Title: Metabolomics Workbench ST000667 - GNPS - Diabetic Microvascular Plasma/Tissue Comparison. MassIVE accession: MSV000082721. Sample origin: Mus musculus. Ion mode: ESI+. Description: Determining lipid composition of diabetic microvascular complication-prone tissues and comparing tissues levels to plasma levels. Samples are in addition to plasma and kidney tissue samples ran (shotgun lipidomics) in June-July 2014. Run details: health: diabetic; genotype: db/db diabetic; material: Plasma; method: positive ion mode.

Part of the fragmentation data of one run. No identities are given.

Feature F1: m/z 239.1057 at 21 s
Mz 131.1104 Int 100; Mz 152.0287 Int 49; Mz 88.0715 Int 24; Mz 70.0627 Int 23; Mz 192.0452 Int 23; Mz 128.0869 Int 19; Mz 112.0933 Int 15; Mz 99.0863 Int 15; Mz 97.0711 Int 13; Mz 143.1095 Int 13; Mz 221.0824 Int 10; Mz 84.0768 Int 10; Mz 237.0767 Int 9; Mz 164.0276 Int 9; Mz 56.0484 Int 7; Mz 195.0683 Int 6; Mz 100.0704 Int 5; Mz 120.0045 Int 4

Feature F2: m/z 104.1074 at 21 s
Mz 60.0800 Int 100; Mz 58.0643 Int 90; Mz 59.0712 Int 7; Mz 59.9045 Int 4

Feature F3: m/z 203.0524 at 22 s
Mz 203.0524 Int 100; Mz 120.9653 Int 50; Mz 144.1022 Int 3; Mz 104.9936 Int 2

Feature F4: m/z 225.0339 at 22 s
Mz 104.9919 Int 100; Mz 112.8946 Int 62; Mz 135.0017 Int 35; Mz 165.0120 Int 34; Mz 225.0346 Int 24; Mz 116.9913 Int 18; Mz 82.9454 Int 11; Mz 104.9530 Int 10; Mz 166.9494 Int 10; Mz 165.0657 Int 5; Mz 164.9716 Int 5; Mz 164.9928 Int 5; Mz 62.9830 Int 4; Mz 150.9746 Int 3

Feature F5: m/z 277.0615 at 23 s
Mz 112.8960 Int 100; Mz 277.0616 Int 54; Mz 96.9222 Int 19; Mz 136.9395 Int 6

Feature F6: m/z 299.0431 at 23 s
Mz 299.0443 Int 100; Mz 135.0033 Int 23; Mz 255.1365 Int 5; Mz 217.0783 Int 4; Mz 166.9509 Int 3; Mz 217.0097 Int 3; Mz 112.8976 Int 2; Mz 238.9973 Int 2; Mz 243.0588 Int 2; Mz 186.9986 Int 2; Mz 225.0536 Int 1; Mz 238.8837 Int 1; Mz 130.9382 Int 1; Mz 211.0388 Int 1; Mz 104.9910 Int 1; Mz 98.9237 Int 1; Mz 116.8901 Int 1; Mz 222.9873 Int 1

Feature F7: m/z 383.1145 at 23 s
Mz 136.9400 Int 100; Mz 300.9463 Int 81; Mz 218.9432 Int 68; Mz 202.9691 Int 62; Mz 284.9715 Int 51; Mz 120.9658 Int 20; Mz 203.0527 Int 14; Mz 262.9897 Int 10; Mz 112.8950 Int 4; Mz 284.8075 Int 2; Mz 301.0412 Int 2; Mz 276.9911 Int 2; Mz 323.0092 Int 2; Mz 219.0284 Int 2

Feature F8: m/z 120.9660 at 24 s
Mz 61.0387 Int 100; Mz 120.9622 Int 90; Mz 61.0628 Int 27; Mz 79.9873 Int 26; Mz 105.0668 Int 15; Mz 91.0477 Int 6; Mz 77.0317 Int 3

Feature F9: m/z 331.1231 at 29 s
Mz 271.1020 Int 100; Mz 104.9926 Int 78; Mz 331.1261 Int 53; Mz 287.0554 Int 9; Mz 270.9466 Int 6; Mz 269.0419 Int 6; Mz 166.9514 Int 5; Mz 314.2031 Int 4; Mz 207.0437 Int 4; Mz 289.1169 Int 4; Mz 287.0123 Int 3; Mz 232.9957 Int 3; Mz 271.1604 Int 2

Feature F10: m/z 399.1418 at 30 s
Mz 399.1417 Int 100; Mz 269.0778 Int 12; Mz 180.0530 Int 6; Mz 153.0298 Int 4; Mz 137.0365 Int 4; Mz 269.1071 Int 4; Mz 136.9405 Int 3; Mz 317.0559 Int 3; Mz 325.1403 Int 3; Mz 139.0147 Int 2; Mz 219.0203 Int 2; Mz 338.9621 Int 2; Mz 301.0908 Int 2; Mz 367.1468 Int 2; Mz 218.9402 Int 2; Mz 237.0874 Int 2; Mz 311.1278 Int 2; Mz 317.1159 Int 1

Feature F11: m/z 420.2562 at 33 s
Mz 420.2523 Int 100; Mz 283.1196 Int 62; Mz 403.1757 Int 37; Mz 119.0493 Int 31; Mz 403.2322 Int 27; Mz 265.1075 Int 14; Mz 403.2719 Int 12; Mz 385.2352 Int 12; Mz 157.0885 Int 11; Mz 97.0662 Int 10; Mz 99.0468 Int 9; Mz 123.0802 Int 9; Mz 59.0630 Int 9; Mz 385.1750 Int 8; Mz 113.0549 Int 7; Mz 137.0960 Int 5; Mz 137.0589 Int 5; Mz 403.2000 Int 4

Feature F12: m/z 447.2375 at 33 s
Mz 447.2365 Int 100; Mz 59.0626 Int 31; Mz 365.1624 Int 8; Mz 430.1919 Int 5; Mz 60.0664 Int 5; Mz 365.1941 Int 5; Mz 412.2391 Int 5; Mz 430.2561 Int 3; Mz 195.0334 Int 3; Mz 429.1785 Int 3; Mz 387.1501 Int 3; Mz 212.1386 Int 2; Mz 328.1329 Int 2; Mz 267.1337 Int 2; Mz 253.1427 Int 2; Mz 429.2384 Int 2; Mz 387.0266 Int 2; Mz 283.1313 Int 2

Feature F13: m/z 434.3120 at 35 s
Mz 434.3121 Int 100; Mz 59.0627 Int 20; Mz 417.2173 Int 14; Mz 119.0851 Int 4; Mz 120.0895 Int 3; Mz 376.2575 Int 3; Mz 135.0788 Int 2; Mz 136.0834 Int 1; Mz 283.1436 Int 1; Mz 121.0940 Int 1; Mz 99.0468 Int 1; Mz 282.1478 Int 1; Mz 137.0890 Int 1; Mz 107.0858 Int 1

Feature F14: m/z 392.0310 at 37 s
Mz 376.2598 Int 100; Mz 374.2552 Int 63; Mz 375.2565 Int 48; Mz 271.9415 Int 36; Mz 226.9672 Int 33; Mz 374.2304 Int 32; Mz 376.2844 Int 27; Mz 292.2043 Int 21; Mz 332.0495 Int 17; Mz 97.0695 Int 15; Mz 93.0817 Int 12; Mz 289.9602 Int 11; Mz 271.9578 Int 10; Mz 270.1686 Int 10; Mz 302.1830 Int 5

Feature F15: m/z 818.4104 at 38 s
Mz 415.2113 Int 100; Mz 432.2370 Int 50; Mz 387.1801 Int 21; Mz 818.4086 Int 19; Mz 404.2063 Int 11; Mz 119.0855 Int 11; Mz 281.1376 Int 6; Mz 414.2144 Int 4; Mz 135.0801 Int 3

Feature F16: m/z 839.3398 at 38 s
Mz 453.1673 Int 100; Mz 425.1363 Int 24; Mz 839.3411 Int 11

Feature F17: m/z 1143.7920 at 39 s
Mz 393.2860 Int 100; Mz 768.5371 Int 80; Mz 376.2593 Int 53; Mz 751.5099 Int 29; Mz 1143.7910 Int 19

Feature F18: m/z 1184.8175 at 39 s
Mz 434.3127 Int 100; Mz 809.5643 Int 33; Mz 1184.8184 Int 15

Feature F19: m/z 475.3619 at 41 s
Mz 475.3634 Int 100; Mz 376.2585 Int 86; Mz 59.0625 Int 47; Mz 100.1129 Int 10; Mz 415.2130 Int 9; Mz 60.0650 Int 7; Mz 393.2171 Int 3; Mz 293.1854 Int 3; Mz 251.0482 Int 2; Mz 302.1928 Int 2; Mz 440.3023 Int 2; Mz 292.2042 Int 2

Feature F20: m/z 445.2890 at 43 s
Mz 445.2896 Int 100; Mz 59.0632 Int 84; Mz 376.2619 Int 23; Mz 271.2059 Int 15; Mz 302.1882 Int 12; Mz 377.2620 Int 10; Mz 292.1993 Int 9; Mz 253.1955 Int 8; Mz 123.0825 Int 7; Mz 275.1728 Int 6; Mz 363.1986 Int 4; Mz 159.1175 Int 4; Mz 195.0380 Int 4; Mz 215.1174 Int 4; Mz 209.1286 Int 3; Mz 219.1181 Int 3; Mz 97.0649 Int 3; Mz 384.9638 Int 3

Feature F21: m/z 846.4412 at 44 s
Mz 415.2109 Int 100; Mz 432.2350 Int 68; Mz 846.4380 Int 30; Mz 431.2115 Int 14; Mz 430.2094 Int 12; Mz 119.0868 Int 10; Mz 281.1396 Int 5; Mz 135.0798 Int 3; Mz 295.1171 Int 2; Mz 414.2321 Int 2; Mz 397.2025 Int 2

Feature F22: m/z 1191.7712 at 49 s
Mz 392.2542 Int 100; Mz 783.5001 Int 71; Mz 800.5261 Int 66; Mz 409.2808 Int 46; Mz 1191.7754 Int 22; Mz 1174.7449 Int 8; Mz 308.1969 Int 2; Mz 374.2451 Int 2

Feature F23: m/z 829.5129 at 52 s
Mz 392.2541 Int 100; Mz 409.2810 Int 22; Mz 829.5132 Int 15; Mz 812.4842 Int 13; Mz 374.2442 Int 6; Mz 308.1963 Int 6; Mz 478.3235 Int 5; Mz 438.2750 Int 2

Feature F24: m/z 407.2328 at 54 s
Mz 407.2316 Int 100; Mz 59.0627 Int 65; Mz 347.0210 Int 8; Mz 305.1586 Int 4; Mz 390.2438 Int 4; Mz 347.1620 Int 4; Mz 390.2760 Int 4; Mz 277.1377 Int 3; Mz 372.2232 Int 3; Mz 286.9783 Int 3; Mz 347.1802 Int 3; Mz 329.1513 Int 2; Mz 309.1991 Int 1

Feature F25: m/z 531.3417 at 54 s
Mz 195.0359 Int 100; Mz 59.0621 Int 13; Mz 369.1416 Int 12; Mz 337.2097 Int 9; Mz 410.9738 Int 9; Mz 471.1327 Int 8; Mz 337.2412 Int 8; Mz 116.9680 Int 7; Mz 471.1979 Int 6; Mz 514.2374 Int 6; Mz 232.9912 Int 5; Mz 429.1651 Int 5; Mz 351.1323 Int 5; Mz 471.1015 Int 4; Mz 237.0925 Int 4; Mz 489.1822 Int 4; Mz 411.1545 Int 4; Mz 514.3583 Int 4

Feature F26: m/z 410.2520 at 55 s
Mz 393.2570 Int 100; Mz 309.1991 Int 22; Mz 375.2455 Int 21; Mz 410.2508 Int 14; Mz 119.0846 Int 7; Mz 308.1949 Int 7; Mz 149.0214 Int 4; Mz 139.0743 Int 3; Mz 392.2544 Int 3; Mz 208.1149 Int 2; Mz 207.1120 Int 2

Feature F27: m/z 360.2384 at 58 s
Mz 163.0750 Int 100; Mz 105.0338 Int 21; Mz 343.1538 Int 14

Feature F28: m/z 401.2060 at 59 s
Mz 59.0624 Int 100; Mz 401.2048 Int 96; Mz 296.9537 Int 9; Mz 300.1575 Int 8; Mz 341.1061 Int 6; Mz 240.1323 Int 4; Mz 258.1631 Int 3; Mz 195.1361 Int 3; Mz 341.0878 Int 3; Mz 321.1360 Int 3; Mz 319.1158 Int 3

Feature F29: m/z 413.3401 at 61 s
Mz 293.0064 Int 100; Mz 232.9813 Int 65; Mz 311.0107 Int 57; Mz 59.0625 Int 44; Mz 396.3133 Int 41; Mz 250.9894 Int 38; Mz 396.2856 Int 35; Mz 353.0048 Int 18; Mz 293.1960 Int 17; Mz 372.1612 Int 16; Mz 148.8902 Int 14; Mz 378.3118 Int 14; Mz 353.0656 Int 13; Mz 253.1084 Int 9; Mz 353.0472 Int 8; Mz 311.1834 Int 7; Mz 100.1088 Int 7; Mz 116.9635 Int 6

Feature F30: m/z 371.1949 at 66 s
Mz 59.0625 Int 100; Mz 371.1910 Int 51; Mz 195.0357 Int 21; Mz 329.0061 Int 10; Mz 289.1528 Int 9; Mz 116.9699 Int 8; Mz 251.0088 Int 6; Mz 354.2795 Int 3; Mz 311.1866 Int 3; Mz 268.9441 Int 2; Mz 269.1386 Int 2; Mz 239.1624 Int 2; Mz 232.9883 Int 2; Mz 129.0517 Int 2; Mz 268.2590 Int 2

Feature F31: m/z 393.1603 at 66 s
Mz 376.2584 Int 100; Mz 393.1605 Int 46; Mz 275.0840 Int 11; Mz 119.0854 Int 6; Mz 302.1872 Int 6; Mz 275.1747 Int 4; Mz 91.0546 Int 3; Mz 209.1281 Int 3; Mz 292.1989 Int 3; Mz 257.0718 Int 3

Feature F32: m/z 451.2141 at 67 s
Mz 451.2142 Int 100; Mz 59.0628 Int 31; Mz 390.9607 Int 8; Mz 391.1812 Int 7; Mz 390.9300 Int 7; Mz 195.0361 Int 5

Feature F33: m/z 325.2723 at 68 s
Mz 59.0626 Int 100; Mz 307.2596 Int 9; Mz 308.2364 Int 6; Mz 208.1651 Int 5; Mz 226.1816 Int 4; Mz 307.2220 Int 3; Mz 123.1174 Int 3; Mz 308.2635 Int 3; Mz 244.2121 Int 3; Mz 180.1785 Int 3; Mz 265.1532 Int 3; Mz 95.0869 Int 2; Mz 208.1786 Int 2; Mz 184.9965 Int 2; Mz 290.2192 Int 2

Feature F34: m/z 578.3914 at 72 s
Mz 520.3376 Int 100; Mz 184.0725 Int 46; Mz 578.3928 Int 11; Mz 502.3262 Int 3

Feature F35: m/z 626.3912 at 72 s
Mz 568.3389 Int 100; Mz 184.0733 Int 14; Mz 626.3923 Int 13; Mz 550.3271 Int 5; Mz 104.1070 Int 2

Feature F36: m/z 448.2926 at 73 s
Mz 390.2376 Int 100; Mz 448.2917 Int 67; Mz 59.0628 Int 23; Mz 254.0889 Int 10; Mz 196.0405 Int 8; Mz 85.0309 Int 7; Mz 57.0701 Int 7; Mz 195.0398 Int 6; Mz 253.0863 Int 6; Mz 306.1866 Int 6; Mz 131.0864 Int 5; Mz 81.0750 Int 4; Mz 195.0250 Int 3; Mz 430.8836 Int 3; Mz 121.1034 Int 3

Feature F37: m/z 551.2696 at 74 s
Mz 479.1797 Int 100; Mz 59.0630 Int 97; Mz 491.2774 Int 90; Mz 104.1095 Int 87; Mz 119.0852 Int 69; Mz 534.2544 Int 65; Mz 521.7750 Int 52; Mz 526.3170 Int 47; Mz 195.0338 Int 46; Mz 502.3301 Int 40; Mz 319.1875 Int 36; Mz 492.2695 Int 34; Mz 492.3102 Int 34; Mz 240.1066 Int 28; Mz 184.0725 Int 24; Mz 162.9450 Int 13; Mz 373.2924 Int 10; Mz 253.0986 Int 8

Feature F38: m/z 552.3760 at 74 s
Mz 494.3241 Int 100; Mz 184.0720 Int 12; Mz 552.3784 Int 12; Mz 476.3107 Int 7; Mz 104.1081 Int 4

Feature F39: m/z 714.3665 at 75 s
Mz 520.3382 Int 100; Mz 184.0730 Int 15; Mz 714.3680 Int 13; Mz 502.3250 Int 3

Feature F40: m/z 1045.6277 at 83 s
Mz 520.3377 Int 100; Mz 1045.6329 Int 80; Mz 544.3371 Int 27; Mz 526.3441 Int 3; Mz 502.3294 Int 3; Mz 184.0722 Int 2

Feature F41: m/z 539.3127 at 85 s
Mz 539.3119 Int 100; Mz 502.3295 Int 13; Mz 104.1077 Int 9; Mz 455.1868 Int 7; Mz 509.7760 Int 6; Mz 319.1925 Int 4; Mz 337.2739 Int 3; Mz 502.2600 Int 3; Mz 520.3370 Int 3; Mz 184.0733 Int 2; Mz 499.2159 Int 2; Mz 473.1964 Int 2; Mz 240.0989 Int 2; Mz 86.0978 Int 1; Mz 443.2522 Int 1; Mz 162.9465 Int 1; Mz 439.1937 Int 1; Mz 337.2026 Int 1

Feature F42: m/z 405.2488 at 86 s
Mz 405.2488 Int 100; Mz 303.1822 Int 66; Mz 375.2523 Int 65; Mz 291.1940 Int 23; Mz 57.0730 Int 7; Mz 321.1923 Int 3; Mz 207.1354 Int 3; Mz 318.1833 Int 3; Mz 219.1245 Int 2; Mz 237.1330 Int 2; Mz 220.1056 Int 2; Mz 234.1241 Int 1; Mz 247.1148 Int 1

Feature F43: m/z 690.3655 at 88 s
Mz 496.3380 Int 100; Mz 184.0732 Int 35; Mz 690.3615 Int 21; Mz 478.3275 Int 3; Mz 630.1874 Int 3

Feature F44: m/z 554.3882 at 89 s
Mz 496.3387 Int 100; Mz 184.0729 Int 53; Mz 554.3907 Int 10; Mz 478.3299 Int 4

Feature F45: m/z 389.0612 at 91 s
Mz 195.0356 Int 100; Mz 116.9684 Int 32; Mz 371.0559 Int 19; Mz 389.0645 Int 8; Mz 134.9773 Int 4; Mz 152.9892 Int 2

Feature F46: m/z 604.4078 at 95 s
Mz 546.3536 Int 100; Mz 184.0726 Int 11; Mz 604.4077 Int 11; Mz 528.3410 Int 6; Mz 104.1071 Int 2

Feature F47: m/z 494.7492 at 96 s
Mz 477.3184 Int 100; Mz 477.3657 Int 33; Mz 184.0743 Int 23; Mz 300.2943 Int 20; Mz 104.1133 Int 19; Mz 313.2750 Int 14; Mz 365.1790 Int 7

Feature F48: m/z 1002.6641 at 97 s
Mz 1002.6543 Int 100; Mz 991.6693 Int 56; Mz 496.3381 Int 16; Mz 518.3185 Int 11; Mz 459.2500 Int 3; Mz 510.3558 Int 2; Mz 754.9902 Int 2; Mz 478.3224 Int 1

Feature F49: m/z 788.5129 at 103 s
Mz 788.5102 Int 100; Mz 497.3391 Int 12; Mz 498.3448 Int 11; Mz 728.3211 Int 7; Mz 496.3418 Int 6; Mz 534.2914 Int 6; Mz 518.3248 Int 3; Mz 544.3391 Int 3; Mz 478.2573 Int 3; Mz 594.3163 Int 3; Mz 104.1078 Int 2; Mz 475.2171 Int 2; Mz 728.2928 Int 2; Mz 728.3740 Int 2; Mz 184.0772 Int 1; Mz 482.7410 Int 1; Mz 744.4188 Int 1; Mz 545.3340 Int 1

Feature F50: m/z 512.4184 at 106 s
Mz 512.4135 Int 100; Mz 184.0732 Int 99; Mz 185.0754 Int 56; Mz 186.0774 Int 46; Mz 495.3922 Int 30; Mz 327.2064 Int 19; Mz 494.3502 Int 15; Mz 133.0883 Int 12; Mz 452.1660 Int 10; Mz 86.1013 Int 9; Mz 177.1131 Int 6; Mz 126.9999 Int 6; Mz 402.6617 Int 5; Mz 391.9888 Int 5; Mz 89.0625 Int 5; Mz 257.2506 Int 4; Mz 454.2836 Int 4; Mz 60.0815 Int 4

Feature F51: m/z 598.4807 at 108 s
Mz 540.3656 Int 100; Mz 291.2307 Int 60; Mz 273.2233 Int 58; Mz 598.4774 Int 51; Mz 308.2593 Int 24; Mz 147.1156 Int 20; Mz 184.0722 Int 14; Mz 523.3634 Int 13; Mz 255.2088 Int 12; Mz 167.1411 Int 9; Mz 568.2914 Int 9; Mz 245.2264 Int 8; Mz 528.3218 Int 5; Mz 343.1970 Int 5; Mz 104.1081 Int 5; Mz 581.2629 Int 5; Mz 538.2254 Int 4; Mz 546.3096 Int 3

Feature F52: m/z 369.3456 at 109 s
Mz 59.0629 Int 100; Mz 369.3502 Int 90; Mz 352.3107 Int 9; Mz 95.0873 Int 7; Mz 351.3297 Int 7; Mz 335.2996 Int 7; Mz 316.3045 Int 6; Mz 334.3071 Int 5; Mz 334.3183 Int 4; Mz 351.3120 Int 4; Mz 352.2204 Int 3; Mz 352.2999 Int 3; Mz 123.1176 Int 3; Mz 352.2836 Int 3; Mz 228.0703 Int 3; Mz 121.1025 Int 3; Mz 351.3482 Int 3; Mz 195.0460 Int 3

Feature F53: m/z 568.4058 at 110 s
Mz 510.3546 Int 100; Mz 184.0734 Int 42; Mz 568.4105 Int 10; Mz 492.3458 Int 4; Mz 509.2629 Int 4

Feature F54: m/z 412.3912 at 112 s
Mz 412.3863 Int 100; Mz 59.0622 Int 89; Mz 217.0173 Int 56; Mz 218.0216 Int 46; Mz 395.3089 Int 34; Mz 377.2997 Int 13; Mz 293.0033 Int 10; Mz 232.9818 Int 9; Mz 311.0206 Int 8; Mz 359.2911 Int 7; Mz 354.3262 Int 7; Mz 218.0472 Int 7; Mz 175.0199 Int 6; Mz 100.1140 Int 6; Mz 149.0214 Int 5; Mz 374.3190 Int 5; Mz 352.0462 Int 4; Mz 349.3145 Int 4

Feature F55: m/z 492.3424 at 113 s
Mz 492.3419 Int 100; Mz 475.2960 Int 31; Mz 363.1713 Int 29; Mz 419.2350 Int 19; Mz 307.1082 Int 12; Mz 251.0459 Int 6; Mz 433.2687 Int 5; Mz 163.0145 Int 2; Mz 86.0968 Int 1; Mz 124.9996 Int 1; Mz 195.0404 Int 1

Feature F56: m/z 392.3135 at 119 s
Mz 392.3113 Int 100; Mz 375.2292 Int 26; Mz 262.1796 Int 21; Mz 334.1708 Int 18; Mz 271.9476 Int 15; Mz 149.0252 Int 11; Mz 221.1720 Int 8; Mz 151.1419 Int 7; Mz 276.1945 Int 6; Mz 374.2973 Int 6; Mz 319.1881 Int 6; Mz 357.2840 Int 4; Mz 261.1877 Int 4; Mz 221.1951 Int 3; Mz 119.0860 Int 3; Mz 374.3109 Int 3; Mz 271.9358 Int 3; Mz 165.1216 Int 2

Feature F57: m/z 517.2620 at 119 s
Mz 458.2945 Int 100; Mz 517.2595 Int 36; Mz 457.2882 Int 20; Mz 184.0716 Int 11; Mz 195.0366 Int 10; Mz 119.0894 Int 9; Mz 413.2664 Int 9; Mz 323.2523 Int 8; Mz 459.2144 Int 8; Mz 263.1220 Int 7; Mz 217.0139 Int 7; Mz 86.0969 Int 6; Mz 104.1107 Int 6; Mz 327.2856 Int 6; Mz 105.1098 Int 4; Mz 116.9697 Int 4; Mz 119.0804 Int 4; Mz 133.0640 Int 4

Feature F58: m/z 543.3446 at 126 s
Mz 543.3404 Int 100; Mz 483.2014 Int 20; Mz 59.0628 Int 15; Mz 217.0152 Int 9; Mz 349.2794 Int 9; Mz 349.3057 Int 9; Mz 481.1932 Int 7; Mz 417.1945 Int 6; Mz 195.0363 Int 6; Mz 439.1655 Int 5; Mz 483.2603 Int 5; Mz 526.4064 Int 4; Mz 499.0977 Int 4; Mz 325.2102 Int 3; Mz 508.3563 Int 3; Mz 507.2368 Int 3; Mz 128.9656 Int 3; Mz 361.0288 Int 3

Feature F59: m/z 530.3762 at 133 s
Mz 530.3772 Int 100; Mz 471.3045 Int 27; Mz 341.3046 Int 14; Mz 347.3121 Int 5; Mz 274.2743 Int 3; Mz 131.0074 Int 1; Mz 291.2861 Int 1; Mz 285.2810 Int 1; Mz 528.6763 Int 1; Mz 528.7302 Int 1; Mz 495.2295 Int 1; Mz 489.2208 Int 1; Mz 342.3077 Int 1

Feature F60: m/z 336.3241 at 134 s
Mz 295.1918 Int 100; Mz 336.3214 Int 68; Mz 313.2059 Int 33; Mz 318.3090 Int 23; Mz 319.3076 Int 10; Mz 319.2604 Int 9; Mz 125.0954 Int 6; Mz 83.0860 Int 5; Mz 319.2741 Int 5; Mz 69.0708 Int 5; Mz 93.0689 Int 4; Mz 202.1741 Int 4; Mz 166.1550 Int 4; Mz 301.2542 Int 3
